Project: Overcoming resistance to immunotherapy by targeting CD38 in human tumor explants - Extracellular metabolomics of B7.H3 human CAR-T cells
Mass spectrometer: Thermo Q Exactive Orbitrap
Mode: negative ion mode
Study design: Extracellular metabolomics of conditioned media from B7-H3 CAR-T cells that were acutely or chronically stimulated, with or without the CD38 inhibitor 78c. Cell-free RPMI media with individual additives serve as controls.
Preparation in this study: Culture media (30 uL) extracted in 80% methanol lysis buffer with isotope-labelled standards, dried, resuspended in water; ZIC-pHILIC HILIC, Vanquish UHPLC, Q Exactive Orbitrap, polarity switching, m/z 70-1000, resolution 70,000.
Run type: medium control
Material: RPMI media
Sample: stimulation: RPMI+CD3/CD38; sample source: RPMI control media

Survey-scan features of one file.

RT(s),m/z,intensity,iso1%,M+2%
502,309.099,3.3e5,-,-
503,207.068,1.2e6,-,-
503,260.980,7.9e5,-,-
503,114.031,7.9e5,-,-
503,372.012,4.9e5,-,-
503,232.924,4.5e5,-,-
503,391.116,3.9e5,-,-
503,224.762,3.1e5,-,-
503,252.883,2.9e5,-,-
504,76.970,1.5e6,-,-
504,284.048,1.2e6,-,-
504,163.061,7.6e5,-,-
504,140.919,6.8e5,-,-
504,271.959,6.4e5,-,-
504,370.014,5.2e5,-,-
504,290.990,3.4e5,-,-
504,247.994,3.1e5,-,-
505,135.045,9.5e5,-,-
505,294.082,7.7e5,-,-
505,282.975,7.5e5,-,-
505,142.917,7.4e5,-,-
505,144.030,5.5e5,-,-
505,280.977,5.4e5,-,-
505,128.983,5.4e5,-,-
505,288.992,4.4e5,-,-
505,373.069,3.9e5,-,-
505,366.969,3.5e5,-,-
505,254.881,3.3e5,-,-
505,245.077,3.0e5,-,-
506,212.056,2.7e6,10,-
506,270.945,2.2e6,7,108
506,133.014,2.1e6,-,-
506,178.815,5.7e5,-,-
506,239.030,5.2e5,-,-
506,185.056,5.1e5,-,-
506,224.940,4.8e5,-,-
506,226.938,4.7e5,-,-
506,258.945,4.7e5,-,-
506,122.072,4.5e5,-,-
506,304.680,3.4e5,-,-
508,354.108,2.3e6,-,-
508,309.052,1.1e6,-,-
508,176.817,4.6e5,-,-
508,365.083,4.5e5,-,-
508,291.083,3.3e5,-,-
508,332.042,3.1e5,-,-
508,302.682,2.9e5,-,-
508,248.945,2.7e5,-,-
509,95.980,1.2e6,-,-
509,172.072,7.7e5,-,-
509,331.054,4.8e5,-,-
509,268.017,4.7e5,-,-
509,157.011,3.5e5,-,-
509,317.108,3.4e5,-,-
510,195.810,2.5e6,-,-
510,160.842,2.0e6,-,-
510,199.804,1.8e6,-,-
510,134.894,1.0e6,-,-
510,244.948,7.0e5,-,-
510,331.078,6.8e5,-,-
510,201.802,6.5e5,-,-
510,222.764,5.2e5,-,-
510,245.125,4.3e5,-,-
510,306.677,3.6e5,-,-
510,180.813,3.2e5,-,-
510,184.985,3.1e5,-,-
511,269.013,2.0e6,-,-
511,214.956,1.9e6,-,-
511,216.953,1.6e6,-,-
511,135.037,1.5e6,-,-
511,321.044,8.9e5,-,-
511,242.950,6.6e5,-,-
511,316.980,6.1e5,-,-
511,191.056,5.4e5,-,-
511,115.040,5.4e5,-,-
511,334.991,5.4e5,-,-
511,246.964,5.1e5,-,-
511,135.048,4.4e5,-,-
511,244.966,4.0e5,-,-
511,301.077,4.0e5,-,-
512,313.022,1.4e6,-,-
512,351.054,1.1e6,-,-
512,238.006,1.1e6,-,-
512,371.028,4.9e5,-,-
512,264.932,4.4e5,-,-
512,194.985,4.4e5,-,-
512,163.079,3.5e5,-,-
512,227.999,2.8e5,-,-
513,341.018,2.6e6,16,-
513,271.066,2.2e6,-,-
513,266.998,1.7e6,-,-
513,192.988,1.2e6,-,-
513,247.026,9.8e5,-,-
513,161.026,8.5e5,-,-
513,164.836,6.4e5,-,-
513,222.980,5.8e5,-,-
513,304.048,5.0e5,-,-
513,298.020,3.6e5,-,-
515,262.061,3.0e6,-,-
515,349.038,2.0e6,18,27
515,203.036,1.3e6,-,-
515,277.037,1.3e6,-,-
515,369.012,9.6e5,-,-
515,317.031,7.1e5,-,-
515,101.004,6.4e5,-,-
515,343.033,6.2e5,-,-
515,290.056,5.2e5,-,-
515,222.999,4.6e5,-,-
515,489.792,4.1e5,-,-
516,293.068,2.6e6,-,-
516,220.983,1.3e6,-,-
516,386.089,1.2e6,-,-
516,233.047,1.1e6,-,-
516,419.066,8.7e5,-,-
516,325.058,7.0e5,-,-
516,247.063,6.2e5,-,-
516,76.763,6.1e5,-,-
516,189.021,6.1e5,-,-
516,266.001,5.0e5,-,-
516,165.097,3.5e5,-,-
517,315.093,2.0e6,-,-
517,531.135,1.3e6,-,-
517,363.037,1.2e6,-,-
517,447.061,1.2e6,-,-
517,449.074,1.0e6,-,-
517,414.084,9.1e5,-,-
517,477.068,6.3e5,-,-
517,305.032,5.6e5,-,-
517,187.041,5.0e5,-,-
517,203.019,3.8e5,-,-
518,189.040,2.2e6,-,-
518,228.993,1.4e6,-,-
518,369.120,1.3e6,-,-
518,245.043,1.2e6,-,-
518,185.009,1.1e6,-,-
518,495.096,7.6e5,-,-
518,136.877,5.5e5,-,-
518,511.127,5.5e5,-,-
518,263.040,5.4e5,-,-
518,122.024,4.3e5,-,-
518,213.051,4.3e5,-,-
519,280.103,2.9e6,14,-
519,262.056,2.0e6,-,-
519,539.122,1.1e6,-,-
519,145.061,1.1e6,-,-
519,162.041,8.7e5,-,-
519,202.035,5.6e5,-,-
519,175.024,4.9e5,-,-
519,230.066,4.4e5,-,-
519,190.071,3.5e5,-,-
520,245.077,2.3e6,-,-
520,200.019,1.5e6,-,-
520,275.053,1.5e6,-,-
520,261.071,1.4e6,-,-
520,228.064,1.2e6,-,-
520,279.072,1.1e6,-,-
520,217.082,1.0e6,-,-
520,154.998,9.9e5,-,-
520,138.019,9.6e5,-,-
520,282.033,8.4e5,-,-
520,203.103,7.0e5,-,-
520,449.028,6.5e5,-,-
520,506.058,5.5e5,-,-
520,331.066,5.2e5,-,-
520,245.029,5.1e5,-,-
520,185.056,4.6e5,-,-
520,470.081,4.4e5,-,-
520,241.046,3.3e5,-,-
521,318.010,1.5e6,-,-
521,317.062,9.0e5,-,-
521,269.087,8.7e5,-,-
521,507.055,8.3e5,-,-
521,227.067,6.4e5,-,-
521,73.029,5.3e5,-,-
521,126.030,4.8e5,-,-
521,284.124,4.2e5,-,-
521,110.899,3.0e5,-,-
523,130.889,1.9e6,-,-
523,320.062,1.6e6,-,-
523,156.030,1.0e6,-,-
523,292.103,8.0e5,-,-
523,108.902,6.4e5,-,-
523,216.050,5.3e5,-,-
523,249.061,3.7e5,-,-
523,95.014,3.6e5,-,-
524,189.051,1.3e6,-,-
524,132.886,6.4e5,-,-
525,94.925,2.2e6,-,-
525,129.055,2.2e6,-,-
525,128.892,1.7e6,-,-
525,309.045,1.1e6,-,-
525,215.999,6.7e5,-,-
526,291.035,1.1e6,-,-
526,222.991,1.1e6,-,-
526,332.066,1.1e6,-,-
526,144.066,7.9e5,-,-
526,217.015,7.8e5,-,-
526,147.021,7.4e5,-,-
526,214.012,6.5e5,-,-
526,172.097,5.9e5,-,-
527,112.999,2.6e6,-,-
527,326.064,2.1e6,-,-
527,160.025,1.1e6,-,-
527,151.026,1.1e6,-,-
527,145.023,1.1e6,-,-
527,234.061,8.1e5,-,-
527,395.096,6.3e5,-,-
527,100.040,4.9e5,-,-
528,174.045,2.2e6,-,-
528,196.985,1.8e6,-,-
528,208.934,1.1e6,-,-
528,361.006,7.8e5,-,-
528,402.085,4.8e5,-,-
528,199.048,4.5e5,-,-
529,192.066,2.2e6,-,-
529,176.042,1.5e6,-,-
529,142.051,1.4e6,-,-
529,233.043,1.1e6,-,-
529,134.045,9.6e5,-,-
529,534.217,7.7e5,-,-
529,857.852,7.2e5,-,-
529,554.158,6.9e5,-,-
529,133.050,6.7e5,-,-
529,198.982,6.3e5,-,-
531,216.993,2.9e6,-,-
531,88.004,2.5e6,-,-
531,285.025,1.6e6,-,-
531,215.056,1.5e6,-,-
531,187.024,1.4e6,-,-
531,129.032,1.3e6,-,-
531,215.067,1.3e6,-,-
531,74.025,9.2e5,-,-
531,280.049,8.3e5,-,-
531,273.072,7.5e5,-,-
531,102.019,7.4e5,-,-
531,260.979,7.2e5,-,-
531,112.988,4.8e5,-,-
531,106.022,4.5e5,-,-
532,215.014,2.2e6,-,-
532,128.030,1.7e6,-,-
532,802.335,1.4e6,-,-
532,391.032,9.6e5,-,-
532,218.039,8.7e5,-,-
532,245.029,8.2e5,-,-
532,125.001,7.0e5,-,-
532,153.019,5.6e5,-,-
533,275.040,1.5e6,-,-
533,123.061,1.5e6,-,-
533,231.051,1.3e6,-,-
533,178.051,1.1e6,-,-
533,241.029,9.4e5,-,-
533,208.985,7.7e5,-,-
533,74.940,6.3e5,-,-
533,145.050,4.6e5,-,-
534,166.009,2.0e6,-,-
534,242.079,1.7e6,-,-
534,291.071,1.7e6,-,-
534,116.035,1.3e6,-,-
534,166.038,1.3e6,-,-
534,212.020,1.3e6,-,-
534,112.015,1.2e6,-,-
534,213.017,1.2e6,-,-
534,237.061,9.9e5,-,-
534,755.977,6.7e5,-,-
534,217.115,6.7e5,-,-
534,334.125,6.4e5,-,-
534,190.039,6.1e5,-,-
534,170.045,6.0e5,-,-
534,128.074,4.5e5,-,-
534,157.014,4.1e5,-,-
535,214.049,3.0e6,-,-
535,130.062,2.7e6,-,-
535,72.943,1.8e6,-,-
535,128.040,1.8e6,-,-
535,70.946,1.3e6,-,-
535,183.006,1.3e6,-,-
535,155.059,1.2e6,-,-
535,237.124,1.1e6,-,-
535,218.103,1.0e6,-,-
535,146.045,9.6e5,-,-
535,110.072,9.0e5,-,-
535,88.988,7.9e5,-,-
535,157.008,6.6e5,-,-
535,144.030,4.7e5,-,-
536,199.019,2.7e6,-,-
536,801.835,2.4e6,-,-
536,176.056,1.8e6,-,-
536,369.109,1.8e6,-,-
536,292.072,1.8e6,-,-
536,305.051,1.7e6,-,-
536,403.081,1.7e6,-,-
536,857.351,9.4e5,-,-
536,216.943,6.9e5,-,-
536,137.035,6.1e5,-,-
536,185.003,5.9e5,-,-
537,248.069,1.7e6,-,-
537,228.993,1.6e6,-,-
537,194.049,1.2e6,-,-
537,263.096,1.1e6,-,-
537,279.072,1.0e6,-,-
537,158.046,8.0e5,-,-
537,84.951,6.8e5,-,-
537,402.085,6.2e5,-,-
537,132.868,6.0e5,-,-
537,91.740,5.3e5,-,-
539,82.954,1.9e6,-,-
539,439.148,1.8e6,-,-
539,391.088,1.8e6,-,-
539,316.026,1.2e6,-,-
539,218.039,9.3e5,-,-
539,405.078,7.9e5,-,-
539,179.019,6.9e5,-,-
540,345.104,2.0e6,-,-
540,162.077,1.1e6,-,-
541,383.099,2.6e6,-,-
541,269.013,2.4e6,-,-
541,155.011,1.4e6,-,-
541,309.063,1.3e6,-,-
541,336.062,1.2e6,-,-
541,364.056,1.1e6,-,-
541,233.066,8.1e5,-,-
542,369.084,2.7e6,-,-
542,159.030,2.0e6,-,-
542,534.155,1.7e6,-,-
542,527.122,1.6e6,-,-
542,331.088,1.1e6,-,-
542,141.018,1.1e6,-,-
542,542.141,8.7e5,-,-
542,368.088,7.8e5,-,-
542,366.072,6.6e5,-,-
542,194.045,5.6e5,-,-
542,373.044,5.0e5,-,-
542,88.274,3.6e5,-,-
543,197.807,1.8e6,-,-
543,222.998,1.7e6,-,-
543,195.810,1.6e6,-,-
543,122.061,1.3e6,-,-
543,164.071,1.3e6,-,-
543,199.804,1.0e6,-,-
543,337.105,8.5e5,-,-
543,191.036,8.1e5,-,-
543,193.035,7.3e5,-,-
543,371.099,6.5e5,-,-
543,229.082,5.2e5,-,-
544,307.114,2.9e6,-,-
544,353.053,2.8e6,-,-
544,112.051,2.2e6,-,-
544,268.103,1.6e6,-,-
544,165.097,9.5e5,-,-
544,352.057,8.5e5,-,-
544,526.125,8.0e5,-,-
544,178.072,6.1e5,-,-
545,540.141,2.1e6,-,-
545,532.155,1.7e6,-,-
545,72.993,1.6e6,-,-
545,449.077,1.1e6,-,-
545,172.061,1.1e6,-,-
545,295.007,6.3e5,-,-
545,115.028,5.9e5,-,-
545,116.972,5.7e5,-,-
545,268.017,5.0e5,-,-
545,431.066,4.6e5,-,-
547,181.071,2.1e6,-,-
547,264.072,1.8e6,-,-
547,249.024,1.7e6,-,-
547,118.980,1.5e6,-,-
547,225.061,1.3e6,-,-
547,217.019,1.2e6,-,-
547,425.063,1.1e6,-,-
547,92.047,9.0e5,-,-
547,86.033,6.1e5,-,-
547,457.063,5.3e5,-,-
547,262.064,5.1e5,-,-
547,234.061,4.6e5,-,-
547,115.059,3.6e5,-,-
548,293.009,1.9e6,-,-
548,493.100,1.9e6,-,-
548,84.009,1.8e6,-,-
548,330.051,1.4e6,-,-
548,343.041,1.3e6,-,-
548,111.008,1.2e6,-,-
548,299.098,1.0e6,-,-
548,151.051,6.9e5,-,-
548,141.004,5.8e5,-,-
548,107.035,5.5e5,-,-
548,281.087,5.4e5,-,-
548,492.102,5.3e5,-,-
548,239.022,5.3e5,-,-
548,187.022,5.2e5,-,-
548,166.051,4.6e5,-,-
548,171.041,4.4e5,-,-
548,191.056,2.9e5,-,-
549,73.029,2.8e6,-,-
549,97.029,2.3e6,-,-
549,148.991,1.6e6,-,-
549,141.019,1.5e6,-,-
549,112.040,1.0e6,-,-
549,110.024,8.6e5,-,-
549,153.016,7.5e5,-,-
549,221.012,6.5e5,-,-
